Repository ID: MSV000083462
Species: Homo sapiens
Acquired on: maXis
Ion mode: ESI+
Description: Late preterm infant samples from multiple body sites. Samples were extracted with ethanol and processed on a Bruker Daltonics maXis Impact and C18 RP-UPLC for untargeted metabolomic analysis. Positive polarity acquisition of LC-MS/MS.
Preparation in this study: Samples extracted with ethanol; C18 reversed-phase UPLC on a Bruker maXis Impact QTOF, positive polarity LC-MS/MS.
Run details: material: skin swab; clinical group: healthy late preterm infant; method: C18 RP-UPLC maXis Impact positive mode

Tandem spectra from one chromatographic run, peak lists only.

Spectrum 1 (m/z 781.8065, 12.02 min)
moz: [724.8195,725.1642,725.4943,725.8298,726.1650,726.4993,726.8332,727.1760]
abundance: [3.7,7.7,77.4,100.0,56.8,25.2,11.5,3.0]

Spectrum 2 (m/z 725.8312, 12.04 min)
moz: [117.0902,313.2020,351.2281,380.2505,389.2504,409.2701,409.7695,438.2876,438.7922,447.2943,467.3077,467.8127,496.3298,496.8301,505.3368,525.3506,525.8549,554.3741,563.3764,621.4171,679.4639,725.8304]
abundance: [1.2,1.2,1.5,1.6,1.9,3.0,1.8,3.3,1.6,2.0,2.9,1.9,1.9,1.2,2.0,2.0,1.1,1.2,1.6,2.1,1.9,100.0]

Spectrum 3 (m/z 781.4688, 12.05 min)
moz: [724.8198,725.1556,725.4949,725.8298,726.1655,726.4141,726.4973,726.8342,727.1711]
abundance: [3.5,3.2,77.0,100.0,74.5,2.3,35.6,12.8,3.7]

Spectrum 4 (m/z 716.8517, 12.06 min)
moz: [117.0907,157.1046,186.1256,351.2262,380.2456,389.2530,409.2688,409.7721,438.2881,438.7908,447.2943,467.3108,467.8118,496.3302,496.8333,505.3344,525.3512,525.8525,554.3725,554.8726,563.3830,583.3896]
abundance: [30.9,25.2,24.4,26.2,62.9,48.8,100.0,39.4,63.6,44.2,45.3,94.4,45.6,81.0,34.9,26.2,50.7,33.7,32.1,36.9,25.0,31.2]

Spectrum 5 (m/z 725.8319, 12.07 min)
moz: [117.0908,186.1252,351.2296,380.2480,389.2532,409.2670,409.7743,438.2894,438.7935,447.2970,467.3108,467.8126,496.3290,496.8311,505.3380,525.3523,525.8531,554.3754,563.3682,621.4184,679.4617,725.8309]
abundance: [1.7,1.2,1.4,2.1,1.2,2.4,1.4,3.2,1.3,2.2,2.1,2.0,1.8,1.0,1.5,1.6,1.0,1.0,1.0,1.4,1.7,100.0]

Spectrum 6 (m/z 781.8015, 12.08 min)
moz: [724.8335,725.1670,725.3912,725.4953,725.8307,726.1632,726.4984,726.8344,727.1691]
abundance: [4.3,3.5,2.0,87.2,100.0,70.0,36.3,13.0,2.8]

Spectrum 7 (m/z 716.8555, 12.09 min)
moz: [117.0901,175.1329,186.1258,351.2274,380.2484,389.2545,409.2679,409.7702,438.2889,438.7910,447.2938,467.3114,467.8109,496.3301,496.8324,505.3357,525.3528,525.8502,554.3732,554.8726,621.4176,679.4641]
abundance: [33.3,38.1,34.1,38.0,61.3,48.5,79.2,53.4,94.8,59.9,62.4,100.0,44.2,80.4,49.9,47.8,79.4,31.4,44.1,31.9,31.9,33.9]

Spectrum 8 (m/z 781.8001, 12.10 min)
moz: [725.4963,725.8299,725.9357,726.1655,726.4991,726.8336,727.1680]
abundance: [87.7,100.0,2.4,68.8,32.5,10.3,3.0]

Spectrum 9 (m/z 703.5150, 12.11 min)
moz: [87.0427,99.0771,108.0870,115.0749,117.0906,137.1076,157.1229,175.1311,233.1744,313.1941,365.1318,367.2656,409.2728,438.2934,466.3036,467.8124,496.3349,554.3781,690.4628,699.9579,701.1425,701.4788]
abundance: [26.3,27.6,41.5,41.2,100.0,32.8,70.0,73.7,63.1,30.0,27.6,30.0,52.0,39.3,35.3,29.1,27.2,29.4,34.4,27.2,28.5,29.7]

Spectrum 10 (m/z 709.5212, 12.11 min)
moz: [108.0853,115.0753,117.0899,137.1059,157.1216,166.1302,175.1331,215.1491,233.1746,365.1402,389.2506,447.2961,505.3331,563.3777,621.4241,679.4691,706.1486,706.4827,706.8154,707.1512,707.4885,707.8255]
abundance: [10.8,4.3,10.6,7.1,4.6,4.5,9.5,3.7,5.8,5.1,5.0,5.9,4.1,5.7,5.4,4.5,59.8,100.0,67.0,30.5,11.8,4.7]

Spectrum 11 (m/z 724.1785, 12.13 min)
moz: [117.0902,157.1047,351.2261,380.2470,389.2545,409.2678,409.7693,438.2894,438.7905,447.2953,467.3099,467.8116,496.3329,496.8352,505.3365,525.3500,525.8594,554.3745,563.3768,583.3979,621.4193,679.4562]
abundance: [34.0,27.9,33.4,52.1,46.5,82.1,36.7,100.0,58.4,47.6,90.3,50.1,76.1,58.1,61.7,63.0,32.1,48.2,46.8,28.3,46.3,69.2]
